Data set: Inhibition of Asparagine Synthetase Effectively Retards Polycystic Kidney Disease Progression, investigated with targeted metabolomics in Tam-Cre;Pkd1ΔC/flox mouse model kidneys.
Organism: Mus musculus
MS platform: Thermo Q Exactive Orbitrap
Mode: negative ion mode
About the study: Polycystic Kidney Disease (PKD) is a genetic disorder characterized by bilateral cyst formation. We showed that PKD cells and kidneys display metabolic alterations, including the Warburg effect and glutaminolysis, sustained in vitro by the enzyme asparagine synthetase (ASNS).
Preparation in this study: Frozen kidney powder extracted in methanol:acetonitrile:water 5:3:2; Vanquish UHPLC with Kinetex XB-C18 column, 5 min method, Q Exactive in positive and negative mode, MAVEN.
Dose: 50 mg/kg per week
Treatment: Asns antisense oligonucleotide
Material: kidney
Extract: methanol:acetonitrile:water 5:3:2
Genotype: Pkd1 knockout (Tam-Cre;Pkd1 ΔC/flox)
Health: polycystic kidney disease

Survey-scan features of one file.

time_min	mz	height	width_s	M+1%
3.75	389.296	1.9e5	2	-
3.75	885.550	1.8e5	2	42
3.75	273.134	1.7e5	2	-
3.75	116.035	1.6e5	2	-
3.75	419.320	1.5e5	1	-
3.75	189.077	1.5e5	3	-
3.75	168.034	1.4e5	2	-
3.75	808.513	1.4e5	2	-
3.75	712.492	1.3e5	2	49
3.75	203.092	1.2e5	4	-
3.75	229.072	1.2e5	2	-
3.75	752.523	1.2e5	2	-
3.75	866.464	1.2e5	2	50
3.75	736.528	1.1e5	2	-
3.75	716.524	1.1e5	2	-
3.75	201.041	1.1e5	3	-
3.75	243.124	1.1e5	5	-
3.75	85.171	1.0e5	2	-
3.75	90.059	1.0e5	1	-
3.75	736.492	1.0e5	2	-
3.75	863.565	9.2e4	2	-
3.75	850.595	9.2e4	2	-
3.75	199.098	8.8e4	3	-
3.75	219.087	8.8e4	2	-
3.75	210.008	8.7e4	1	-
3.75	824.545	8.6e4	2	-
3.75	271.082	8.6e4	2	-
3.75	563.417	8.5e4	1	-
3.75	315.145	8.4e4	3	-
3.75	165.041	8.2e4	5	-
3.75	822.438	8.1e4	4	-
3.75	185.046	7.9e4	9	-
3.75	123.984	7.7e4	2	-
3.75	461.349	7.6e4	4	-
3.75	698.513	7.6e4	2	-
3.75	407.266	7.5e4	3	-
3.75	84.948	7.2e4	1	-
3.75	347.135	6.8e4	3	-
3.75	80.280	6.7e4	1	-
3.75	245.139	6.6e4	5	-
3.75	317.124	6.5e4	5	-
3.75	848.454	6.3e4	3	-
3.75	170.046	6.2e4	2	-
3.75	792.576	6.1e4	2	-
3.75	300.098	6.0e4	5	-
3.76	786.508	4.7e5	2	48
3.76	874.597	3.3e5	2	68
3.76	838.561	2.9e5	2	55
3.76	449.295	2.4e5	4	23
3.76	820.563	1.6e5	3	61
3.76	814.560	1.4e5	2	35
3.76	898.491	1.4e5	2	76
3.76	229.108	1.2e5	4	-
3.76	737.536	1.0e5	3	-
3.76	182.013	8.5e4	1	-
3.76	873.707	8.4e4	2	-
3.76	417.322	8.3e4	3	-
3.76	131.071	8.1e4	4	-
3.76	524.278	6.9e4	2	-
3.76	169.087	6.3e4	5	-
3.76	343.177	6.1e4	14	-
3.76	850.561	7.2e5	2	53
3.76	818.592	6.5e5	2	45
3.76	826.561	5.5e5	3	45
3.76	888.576	5.0e5	2	47
3.76	822.565	2.9e5	3	63
3.76	816.576	2.4e5	2	45
3.76	840.534	2.3e5	2	38
3.76	207.106	2.2e5	4	-
3.76	173.082	2.2e5	4	-
3.76	403.325	1.7e5	3	25
3.76	411.170	1.7e5	3	-
3.76	804.576	1.6e5	3	62
3.76	687.579	1.6e5	2	54
3.76	848.581	1.6e5	2	52
3.76	892.607	1.5e5	2	-
3.76	536.406	1.2e5	3	-
3.76	816.532	1.2e5	2	-
3.76	912.576	1.1e5	2	76
3.76	96.065	9.4e4	2	-
3.76	618.485	8.5e4	4	-
3.76	93.846	8.0e4	2	-
3.76	93.398	5.9e4	2	-
3.77	759.566	6.8e5	5	47
3.77	80.917	5.4e5	11	-
3.77	579.358	1.4e5	3	-
3.77	500.278	1.4e5	4	-
3.77	874.561	1.1e5	3	56
3.77	860.581	9.3e4	3	-
3.77	378.294	6.3e4	1	-
3.77	153.869	1.4e5	2	-
3.77	134.047	1.0e5	5	-
3.78	747.566	2.8e5	5	55
3.78	745.550	1.9e5	5	47
3.78	568.362	1.4e5	3	-
3.78	155.866	1.1e5	1	-
3.78	554.346	8.0e4	4	-
3.78	582.378	6.9e4	4	-
3.78	452.278	5.6e5	2	22
3.78	187.098	1.9e5	4	-
3.78	588.331	1.2e5	1	36
3.78	450.359	5.4e5	2	27
3.78	602.347	4.3e5	1	38
3.78	160.936	4.2e5	2	-
3.78	234.976	3.1e5	2	-
3.78	436.343	2.4e5	2	33
3.78	201.025	2.2e5	1	-
3.78	235.974	1.2e5	2	-
3.78	422.328	1.1e5	2	-
3.78	236.971	1.1e5	2	-
3.78	217.003	1.0e5	1	-
3.78	201.113	9.7e4	5	-
3.78	144.923	7.3e4	3	-
3.79	127.001	7.2e5	2	-
3.79	626.346	2.4e5	1	38
3.79	156.991	1.4e5	3	-
3.79	612.331	7.3e4	1	-
3.79	171.103	3.2e5	3	-
3.79	162.931	1.8e5	1	-
3.79	119.035	1.8e5	11	-
3.79	157.087	1.6e5	4	-
3.79	281.249	8.8e4	5	-
3.79	229.145	7.1e4	5	-
3.79	315.181	6.0e4	2	-
3.80	118.924	3.3e5	1	-
3.80	242.176	2.2e5	1	-
3.80	320.880	1.9e5	1	-
3.80	201.893	1.7e5	1	-
3.80	161.914	1.6e5	5	-
3.80	185.118	1.3e5	2	-
3.80	243.160	7.9e4	1	-
3.80	429.213	7.8e4	4	-
3.80	278.870	7.0e5	2	-
3.80	122.970	6.6e5	1	-
3.80	96.960	5.4e5	2	-
3.80	418.810	2.9e5	1	-
3.80	360.839	2.5e5	1	-
3.80	416.814	2.5e5	1	-
3.80	280.866	2.3e5	1	-
3.80	238.912	2.0e5	2	-
3.80	240.908	1.6e5	2	-
3.80	176.949	1.6e5	2	-
3.80	279.870	1.4e5	2	-
3.80	180.941	1.4e5	1	-
3.80	156.997	1.1e5	2	-
3.80	436.821	1.0e5	1	-
3.80	318.885	1.0e5	1	-
3.80	258.918	7.8e4	1	-
3.80	292.899	7.6e4	1	-
3.80	285.207	7.2e4	1	-
3.80	301.907	7.1e4	1	-
3.80	239.912	6.7e4	2	-
3.80	256.922	6.5e4	2	-
3.80	199.134	6.0e4	2	-
3.81	277.874	4.5e5	2	-
3.81	356.848	3.9e5	1	26
3.81	478.294	3.3e5	2	21
3.81	354.852	3.0e5	2	18
3.81	213.150	1.9e5	1	-
3.81	178.945	1.4e5	2	-
3.81	96.976	1.3e5	2	-
3.81	236.916	1.2e5	2	-
3.81	133.014	7.5e4	5	-
3.81	290.903	7.5e4	1	-
3.81	311.169	6.6e4	2	-
3.81	98.972	5.1e5	2	-
3.81	191.020	4.4e5	5	-
3.81	199.897	2.4e5	2	-
3.81	88.988	2.3e5	4	-
3.81	295.130	2.1e5	4	17
3.81	274.879	1.4e5	6	-
3.81	395.055	9.0e4	4	-
3.81	352.856	8.6e4	2	-
3.81	630.341	8.1e4	1	-
3.81	158.993	6.9e4	2	-
3.81	142.979	6.0e4	2	-
3.81	173.009	5.9e4	4	-
3.82	279.233	1.6e5	2	15
3.82	197.901	1.1e5	2	-
3.82	482.349	9.4e4	3	-
3.82	143.108	7.9e4	9	-
3.82	204.904	7.2e4	2	-
3.82	157.123	4.1e5	1	8
3.82	156.895	1.4e5	14	-
3.82	161.894	9.7e4	43	-
3.83	162.893	2.4e5	8	-
3.83	240.871	1.9e5	18	-
3.83	159.894	1.7e5	35	-
3.83	164.896	1.0e5	42	-
3.83	158.893	9.2e4	39	-
3.83	594.341	8.4e4	1	-
3.83	602.347	4.8e5	2	28
3.83	316.890	1.7e5	18	-
3.83	234.872	1.1e5	18	-
3.83	236.870	8.6e4	17	-
3.83	239.871	8.0e4	18	-
3.83	578.347	4.5e5	2	28
3.83	171.139	2.7e5	2	-
3.83	172.958	1.7e5	16	-
3.83	160.893	1.7e5	18	-
